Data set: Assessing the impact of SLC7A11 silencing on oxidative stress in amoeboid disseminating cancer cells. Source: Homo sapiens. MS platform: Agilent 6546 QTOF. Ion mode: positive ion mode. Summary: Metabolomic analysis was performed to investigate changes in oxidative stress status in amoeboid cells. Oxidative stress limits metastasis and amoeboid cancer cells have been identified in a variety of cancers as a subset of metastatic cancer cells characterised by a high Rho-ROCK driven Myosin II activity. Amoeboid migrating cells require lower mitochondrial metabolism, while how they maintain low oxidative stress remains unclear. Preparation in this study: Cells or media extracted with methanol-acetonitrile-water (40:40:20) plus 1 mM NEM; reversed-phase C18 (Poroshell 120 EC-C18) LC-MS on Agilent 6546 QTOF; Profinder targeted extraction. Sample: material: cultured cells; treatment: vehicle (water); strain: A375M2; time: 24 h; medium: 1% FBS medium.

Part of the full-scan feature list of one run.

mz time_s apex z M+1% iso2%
852.281 755 7.7e3 - - -
1459.903 755 7.6e3 1 89 -
930.038 755 7.4e3 - - -
1042.428 755 7.3e3 - - -
1302.538 755 7.1e3 - - -
1280.919 755 7.0e3 - - -
1039.931 755 7.0e3 - - -
1027.036 755 6.7e3 - - -
1299.541 755 6.4e3 2 98 -
1300.281 755 6.3e3 - - -
1302.787 755 6.2e3 - - -
1042.233 755 6.2e3 - - -
1485.465 755 6.1e3 - - -
1141.149 755 6.1e3 - - -
1157.802 755 5.6e3 - - -
1135.929 756 2.7e4 3 103 -
1277.793 756 2.4e4 - - -
1135.817 756 2.4e4 3 116 -
1022.640 756 2.3e4 - - -
1022.336 756 2.0e4 2 77 -
1278.296 756 1.6e4 - - -
1024.733 756 1.3e4 - - -
929.853 756 1.3e4 - - -
929.485 756 1.3e4 - - -
1138.703 756 1.0e4 - - -
1155.700 756 1.0e4 - - -
1149.926 756 9.9e3 - - -
931.668 756 9.8e3 - - -
1026.833 756 9.4e3 - - -
1280.538 756 9.4e3 2 81 -
1024.431 756 8.5e3 2 156 -
1140.480 756 7.9e3 - - -
1024.443 756 7.6e3 2 173 -
1155.811 756 7.5e3 - - -
201.100 756 7.3e3 - - -
1460.055 756 7.1e3 - - -
1280.285 756 7.0e3 2 130 -
1042.330 756 6.8e3 - - -
1140.695 756 6.8e3 3 128 -
1282.661 756 6.7e3 2 89 -
1304.523 756 6.6e3 - - -
852.200 756 6.2e3 - - -
1135.609 756 6.1e3 - - -
1022.757 756 6.0e3 - - -
1160.366 756 5.9e3 - - -
1304.661 756 5.9e3 - - -
1044.121 756 5.7e3 - - -
1463.329 756 5.7e3 - - -
1459.758 756 5.6e3 1 138 -
1277.667 757 2.2e4 2 86 -
1024.635 757 1.3e4 - - -
1278.416 757 1.3e4 - - -
1022.941 757 1.2e4 - - -
1155.476 757 1.1e4 - - -
1299.908 757 1.1e4 - - -
1460.616 757 9.7e3 - - -
1460.044 757 9.4e3 - - -
1277.413 757 9.3e3 1 85 -
1299.924 757 8.9e3 - - -
929.397 757 8.3e3 - - -
1040.031 757 8.2e3 - - -
1277.428 757 7.9e3 1 100 -
1140.817 757 7.8e3 - - -
931.758 757 7.8e3 - - -
1460.201 757 7.7e3 - - -
1026.820 757 6.8e3 - - -
1155.254 757 6.8e3 3 144 -
1299.669 757 6.7e3 2 135 -
1460.629 757 6.5e3 - - -
929.305 757 6.3e3 - - -
374.902 757 6.1e3 - - -
1025.245 757 6.1e3 - - -
1485.193 757 5.8e3 - - -
1283.535 757 5.7e3 - - -
931.767 757 5.6e3 - - -
1277.547 758 1.2e4 1 56 -
1300.036 758 1.0e4 - - -
1022.136 758 8.6e3 - - -
1140.582 758 7.1e3 3 108 -
1025.036 758 7.1e3 - - -
1026.939 758 7.1e3 - - -
1155.714 758 7.1e3 - - -
1485.614 758 7.0e3 - - -
1140.806 758 6.9e3 - - -
1024.646 758 6.9e3 - - -
1485.323 758 6.8e3 - - -
1158.030 758 6.3e3 - - -
1140.709 758 6.0e3 - - -
1138.932 758 5.6e3 - - -
425.381 759 2.6e4 1 32 -
1035.143 759 1.1e4 - - -
1135.594 759 1.1e4 1 95 -
941.036 759 1.0e4 - - -
1293.293 759 9.4e3 2 106 -
1035.051 759 9.2e3 - - -
1278.311 759 8.5e3 - - -
1022.930 759 8.3e3 - - -
1138.823 759 7.9e3 - - -
1152.478 759 7.1e3 - - -
1280.420 759 6.7e3 - - -
1293.914 759 6.6e3 - - -
929.596 759 6.5e3 - - -
1278.671 759 6.4e3 - - -
1150.385 759 6.1e3 - - -
1305.037 759 5.6e3 - - -
1044.230 759 5.6e3 - - -
1460.187 760 1.2e4 - - -
1293.548 760 1.1e4 - - -
1034.953 760 9.1e3 - - -
1293.170 760 7.9e3 2 138 -
1035.129 760 7.9e3 - - -
1149.594 760 7.5e3 1 63 -
1152.151 760 7.4e3 3 106 -
1037.136 760 7.2e3 - - -
1478.042 760 6.5e3 - - -
1152.379 760 6.5e3 - - -
1152.047 760 6.3e3 - - -
1463.478 760 6.2e3 - - -
1478.191 760 6.2e3 - - -
1300.156 760 6.2e3 - - -
1302.412 760 6.1e3 - - -
1158.262 760 5.7e3 - - -
940.762 760 5.5e3 - - -
1034.740 761 9.9e3 2 112 -
1280.675 761 9.1e3 - - -
1138.486 761 8.8e3 - - -
431.220 761 8.7e3 - - -
1155.375 761 8.7e3 - - -
1293.647 761 8.0e3 - - -
1293.309 761 7.9e3 2 127 -
931.682 761 7.4e3 - - -
1136.494 761 7.4e3 - - -
355.133 761 7.1e3 - - -
941.129 761 7.0e3 - - -
1149.609 761 6.9e3 - - -
1155.149 761 6.8e3 3 156 -
1169.483 761 6.8e3 - - -
1300.411 761 6.0e3 - - -
1140.928 761 5.7e3 - - -
1149.822 762 1.6e4 - - -
1035.039 762 1.4e4 - - -
1034.939 762 1.2e4 - - -
1149.709 762 1.2e4 3 112 -
1150.155 762 1.1e4 - - -
1150.263 762 9.3e3 - - -
1277.946 762 8.8e3 - - -
1315.538 762 7.9e3 - - -
1141.042 762 7.0e3 - - -
940.857 762 6.9e3 - - -
1169.602 762 6.1e3 - - -
1315.660 762 6.0e3 - - -
1294.046 762 5.9e3 - - -
1034.855 762 5.9e3 - - -
1293.420 763 1.1e4 - - -
1149.599 763 1.1e4 3 119 -
1022.243 763 7.7e3 - - -
1150.168 763 7.6e3 - - -
1150.493 763 7.4e3 - - -
1035.335 763 7.2e3 - - -
1283.039 763 5.6e3 - - -
1034.840 764 9.6e3 2 71 -
1152.372 764 8.5e3 - - -
1293.171 764 6.8e3 2 159 -
1155.044 764 6.7e3 - - -
943.033 764 6.6e3 - - -
1169.375 764 6.5e3 - - -
1169.258 764 6.0e3 - - -
1278.051 765 1.1e4 - - -
1037.338 765 7.1e3 - - -
1293.934 765 6.9e3 - - -
1315.430 765 6.5e3 - - -
1154.810 765 5.9e3 - - -
475.247 766 9.1e3 - - -
1138.373 766 6.4e3 - - -
1478.058 766 6.1e3 - - -
1478.479 766 6.0e3 - - -
1459.911 766 5.9e3 - - -
1037.029 766 5.5e3 - - -
430.154 767 1.3e4 - - -
343.123 767 1.1e4 - - -
1152.264 767 7.0e3 - - -
1149.723 767 6.1e3 - - -
1022.836 768 7.1e3 - - -
1152.497 768 6.6e3 - - -
1169.590 768 6.1e3 - - -
1478.340 769 6.4e3 - - -
443.185 770 1.4e4 - - -
1150.277 770 8.0e3 - - -
940.948 770 7.9e3 - - -
1037.236 770 6.8e3 - - -
1135.939 771 7.5e3 - - -
1293.428 771 7.0e3 2 80 -
1135.802 771 6.7e3 - - -
1293.812 772 6.4e3 - - -
1277.807 773 6.7e3 - - -
1293.555 774 6.6e3 2 85 -
328.160 775 1.2e4 - - -
306.178 775 7.6e3 - - -
1149.810 775 7.6e3 - - -
1149.941 775 7.1e3 - - -
